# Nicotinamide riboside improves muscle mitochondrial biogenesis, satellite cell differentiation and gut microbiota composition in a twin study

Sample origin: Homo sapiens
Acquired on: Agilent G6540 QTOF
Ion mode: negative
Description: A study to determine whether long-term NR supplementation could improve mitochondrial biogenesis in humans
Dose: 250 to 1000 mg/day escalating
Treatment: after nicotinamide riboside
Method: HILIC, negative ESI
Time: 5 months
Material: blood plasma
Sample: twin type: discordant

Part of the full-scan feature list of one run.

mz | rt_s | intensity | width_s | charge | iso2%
641.007 | 710 | 1.2e3 | 7 | - | -
773.007 | 710 | 1.1e3 | 9 | - | -
620.998 | 710 | 1.5e3 | 55 | - | -
875.004 | 710 | 1.1e3 | 70 | - | -
525.003 | 711 | 1.5e3 | 4 | - | -
284.995 | 711 | 1.4e3 | 42 | - | -
610.999 | 711 | 1.3e3 | 24 | - | -
608.994 | 711 | 1.4e3 | 6 | - | -
735.000 | 711 | 1.3e3 | 32 | - | -
797.010 | 711 | 1.2e3 | 9 | - | -
282.996 | 711 | 1.2e3 | 10 | - | -
919.001 | 711 | 1.1e3 | 7 | - | -
913.002 | 711 | 1.0e3 | 6 | - | -
510.993 | 712 | 1.5e3 | 15 | - | -
691.005 | 712 | 1.5e3 | 13 | - | -
699.003 | 712 | 1.5e3 | 9 | - | -
352.992 | 712 | 1.4e3 | 17 | - | -
791.001 | 712 | 1.3e3 | 43 | - | -
266.989 | 712 | 1.2e3 | 26 | - | -
876.998 | 712 | 1.1e3 | 5 | - | -
1049.010 | 712 | 9.6e2 | 18 | - | -
250.995 | 713 | 1.5e3 | 7 | - | -
206.990 | 713 | 1.2e3 | 17 | - | -
304.995 | 713 | 1.4e3 | 18 | - | -
839.004 | 713 | 1.3e3 | 56 | - | -
955.006 | 713 | 9.9e2 | 9 | - | -
398.997 | 714 | 1.4e3 | 46 | - | -
592.999 | 714 | 1.4e3 | 24 | - | -
827.007 | 714 | 1.3e3 | 6 | - | -
348.996 | 714 | 1.3e3 | 14 | - | -
893.003 | 714 | 1.1e3 | 26 | - | -
973.007 | 714 | 1.0e3 | 35 | - | -
211.000 | 714 | 9.5e2 | 9 | - | -
236.983 | 714 | 1.5e3 | 6 | - | -
278.989 | 714 | 1.5e3 | 26 | - | -
765.002 | 714 | 1.4e3 | 95 | - | -
816.995 | 714 | 1.0e3 | 10 | - | -
838.998 | 714 | 9.9e2 | 10 | - | -
919.000 | 714 | 9.7e2 | 5 | - | -
821.002 | 715 | 1.3e3 | 21 | - | -
420.999 | 716 | 1.5e3 | 14 | - | -
362.989 | 716 | 1.3e3 | 8 | - | -
813.003 | 716 | 1.2e3 | 70 | - | -
753.005 | 716 | 1.2e3 | 4 | - | -
801.000 | 716 | 1.1e3 | 23 | - | -
937.003 | 716 | 9.8e2 | 15 | - | -
304.991 | 716 | 1.6e3 | 9 | - | -
380.993 | 716 | 1.6e3 | 23 | - | -
857.004 | 716 | 1.3e3 | 30 | - | -
652.999 | 717 | 1.5e3 | 87 | - | -
518.997 | 717 | 1.5e3 | 24 | - | -
819.003 | 717 | 1.2e3 | 49 | - | -
240.989 | 717 | 1.2e3 | 9 | - | -
999.010 | 717 | 9.6e2 | 60 | - | -
286.986 | 717 | 1.5e3 | 5 | - | -
236.980 | 717 | 1.0e3 | 4 | - | -
931.012 | 717 | 1.0e3 | 8 | - | -
262.995 | 718 | 1.6e3 | 10 | - | -
341.000 | 718 | 1.5e3 | 5 | - | -
687.001 | 718 | 1.5e3 | 35 | - | -
288.993 | 718 | 1.5e3 | 4 | - | -
511.000 | 718 | 1.5e3 | 6 | - | -
310.993 | 718 | 1.3e3 | 30 | - | -
879.006 | 718 | 1.1e3 | 18 | - | -
913.009 | 718 | 1.1e3 | 28 | - | -
815.005 | 719 | 1.4e3 | 79 | - | -
773.001 | 719 | 1.1e3 | 19 | - | -
212.997 | 719 | 1.1e3 | 7 | - | -
883.014 | 719 | 1.1e3 | 6 | - | -
891.003 | 719 | 1.0e3 | 19 | - | -
246.998 | 720 | 1.4e3 | 15 | - | -
290.995 | 720 | 1.3e3 | 9 | - | -
943.004 | 720 | 1.1e3 | 65 | - | -
905.004 | 720 | 1.1e3 | 20 | - | -
1007.008 | 720 | 9.9e2 | 30 | - | -
386.996 | 721 | 1.4e3 | 6 | - | -
954.998 | 721 | 1.1e3 | 9 | - | -
917.009 | 721 | 1.0e3 | 53 | - | -
304.996 | 721 | 9.8e2 | 6 | - | -
476.996 | 721 | 1.5e3 | 12 | - | -
272.996 | 721 | 1.4e3 | 18 | - | -
230.988 | 721 | 1.3e3 | 14 | - | -
961.005 | 721 | 1.0e3 | 28 | - | -
995.000 | 721 | 1.0e3 | 7 | - | -
1035.006 | 722 | 1.2e3 | 34 | - | -
739.007 | 722 | 1.1e3 | 6 | - | -
959.008 | 722 | 9.7e2 | 63 | - | -
226.990 | 722 | 1.4e3 | 5 | - | -
669.000 | 722 | 1.4e3 | 34 | - | -
254.988 | 722 | 1.1e3 | 12 | - | -
212.993 | 722 | 1.0e3 | 9 | - | -
306.997 | 723 | 1.5e3 | 19 | - | -
518.992 | 723 | 1.4e3 | 17 | - | -
538.999 | 723 | 1.4e3 | 4 | - | -
919.002 | 723 | 1.1e3 | 15 | - | -
947.011 | 723 | 1.0e3 | 20 | - | -
208.985 | 723 | 9.9e2 | 42 | - | -
578.995 | 724 | 1.5e3 | 8 | - | -
364.992 | 724 | 1.5e3 | 15 | - | -
863.005 | 724 | 1.2e3 | 24 | - | -
889.005 | 724 | 1.1e3 | 23 | - | -
883.003 | 724 | 1.0e3 | 36 | - | -
386.990 | 725 | 1.6e3 | 12 | - | -
546.997 | 725 | 1.5e3 | 27 | - | -
280.990 | 725 | 1.4e3 | 5 | - | -
278.989 | 725 | 1.3e3 | 6 | - | -
827.001 | 725 | 1.1e3 | 17 | - | -
224.994 | 725 | 9.7e2 | 20 | - | -
226.993 | 725 | 1.5e3 | 9 | - | -
258.998 | 725 | 1.5e3 | 5 | - | -
296.993 | 725 | 1.4e3 | 7 | - | -
586.994 | 725 | 1.4e3 | 4 | - | -
94.995 | 725 | 9.7e2 | 15 | - | -
354.992 | 726 | 1.4e3 | 9 | - | -
675.000 | 726 | 1.4e3 | 56 | - | -
282.996 | 726 | 1.2e3 | 17 | - | -
833.004 | 726 | 1.2e3 | 26 | - | -
989.002 | 726 | 1.0e3 | 11 | - | -
312.992 | 727 | 1.5e3 | 23 | - | -
290.993 | 727 | 1.2e3 | 4 | - | -
740.999 | 727 | 1.6e3 | 55 | - | -
444.993 | 727 | 1.5e3 | 18 | - | -
791.011 | 727 | 1.0e3 | 9 | - | -
987.011 | 727 | 9.9e2 | 32 | - | -
614.992 | 728 | 1.4e3 | 6 | - | -
763.000 | 728 | 1.2e3 | 9 | - | -
304.993 | 728 | 1.2e3 | 5 | - | -
310.996 | 728 | 1.1e3 | 7 | - | -
280.986 | 728 | 1.1e3 | 6 | - | -
670.998 | 728 | 1.5e3 | 67 | - | -
751.003 | 728 | 1.5e3 | 40 | - | -
831.002 | 728 | 1.2e3 | 65 | - | -
788.997 | 728 | 1.2e3 | 6 | - | -
885.005 | 728 | 1.2e3 | 17 | - | -
288.997 | 728 | 9.5e2 | 7 | - | -
342.988 | 729 | 1.5e3 | 7 | - | -
428.992 | 729 | 1.4e3 | 6 | - | -
825.003 | 729 | 1.3e3 | 89 | - | -
781.003 | 729 | 1.3e3 | 32 | - | -
937.012 | 729 | 1.1e3 | 15 | - | -
713.005 | 729 | 1.1e3 | 7 | - | -
907.008 | 729 | 9.6e2 | 9 | - | -
702.996 | 730 | 1.4e3 | 21 | - | -
855.005 | 730 | 1.0e3 | 7 | - | -
293.176 | 730 | 9.8e2 | 24 | - | -
580.999 | 730 | 1.5e3 | 13 | - | -
939.006 | 731 | 1.1e3 | 25 | - | -
549.001 | 732 | 1.6e3 | 17 | - | -
414.993 | 732 | 1.5e3 | 13 | - | -
617.003 | 732 | 1.4e3 | 6 | - | -
649.002 | 732 | 1.4e3 | 8 | - | -
833.004 | 732 | 1.0e3 | 14 | - | -
274.989 | 732 | 1.3e3 | 10 | - | -
843.008 | 732 | 1.1e3 | 26 | - | -
997.008 | 732 | 1.0e3 | 15 | - | -
950.994 | 732 | 1.0e3 | 6 | - | -
725.007 | 733 | 1.2e3 | 9 | - | -
830.997 | 733 | 1.0e3 | 9 | - | -
436.998 | 733 | 1.5e3 | 7 | - | -
316.989 | 733 | 1.4e3 | 5 | - | -
949.007 | 733 | 1.2e3 | 61 | - | -
820.999 | 733 | 1.0e3 | 8 | - | -
723.001 | 734 | 1.4e3 | 40 | - | -
905.011 | 734 | 1.2e3 | 12 | - | -
254.989 | 734 | 1.2e3 | 9 | - | -
891.011 | 734 | 1.1e3 | 8 | - | -
907.006 | 734 | 9.9e2 | 15 | - | -
693.001 | 735 | 1.4e3 | 13 | - | -
757.009 | 735 | 1.3e3 | 7 | - | -
366.991 | 735 | 1.2e3 | 5 | - | -
698.999 | 735 | 1.5e3 | 25 | - | -
647.004 | 735 | 1.4e3 | 13 | - | -
813.011 | 735 | 1.2e3 | 7 | - | -
528.993 | 735 | 1.2e3 | 3 | - | -
875.011 | 735 | 1.0e3 | 21 | - | -
462.999 | 736 | 1.5e3 | 17 | - | -
480.999 | 736 | 1.5e3 | 7 | - | -
330.993 | 736 | 1.3e3 | 37 | - | -
322.996 | 736 | 1.6e3 | 17 | - | -
494.993 | 736 | 1.5e3 | 6 | - | -
428.994 | 736 | 1.4e3 | 13 | - | -
626.994 | 737 | 1.2e3 | 15 | - | -
701.006 | 737 | 1.2e3 | 10 | - | -
365.000 | 737 | 1.2e3 | 4 | - | -
871.011 | 737 | 9.8e2 | 4 | - | -
338.997 | 738 | 1.5e3 | 7 | - | -
827.010 | 738 | 1.2e3 | 12 | - | -
378.996 | 738 | 1.5e3 | 26 | - | -
354.993 | 738 | 1.5e3 | 14 | - | -
286.984 | 738 | 1.3e3 | 10 | - | -
855.011 | 738 | 1.1e3 | 2 | - | -
620.999 | 739 | 1.4e3 | 5 | - | -
274.990 | 739 | 1.2e3 | 6 | - | -
280.985 | 739 | 1.2e3 | 7 | - | -
550.995 | 740 | 1.5e3 | 6 | - | -
650.996 | 740 | 1.2e3 | 6 | - | -
380.996 | 741 | 1.3e3 | 19 | - | -
854.997 | 741 | 1.0e3 | 4 | - | -
266.994 | 741 | 1.0e3 | 7 | - | -
282.998 | 741 | 1.6e3 | 9 | - | -
874.997 | 741 | 1.1e3 | 8 | - | -
519.002 | 742 | 1.5e3 | 6 | - | -
600.994 | 742 | 1.4e3 | 4 | - | -
366.993 | 742 | 1.3e3 | 9 | - | -
675.009 | 742 | 1.1e3 | 5 | - | -
230.990 | 743 | 1.2e3 | 4 | - | -
288.999 | 743 | 1.1e3 | 8 | - | -
320.999 | 743 | 1.4e3 | 4 | - | -
814.994 | 743 | 1.2e3 | 7 | - | -
492.994 | 744 | 1.6e3 | 9 | - | -
254.991 | 744 | 1.1e3 | 6 | - | -
246.998 | 745 | 1.2e3 | 4 | - | -
190.994 | 746 | 1.2e3 | 22 | - | -
709.008 | 746 | 1.1e3 | 4 | - | -
414.994 | 747 | 1.5e3 | 4 | - | -
330.994 | 747 | 1.2e3 | 5 | - | -
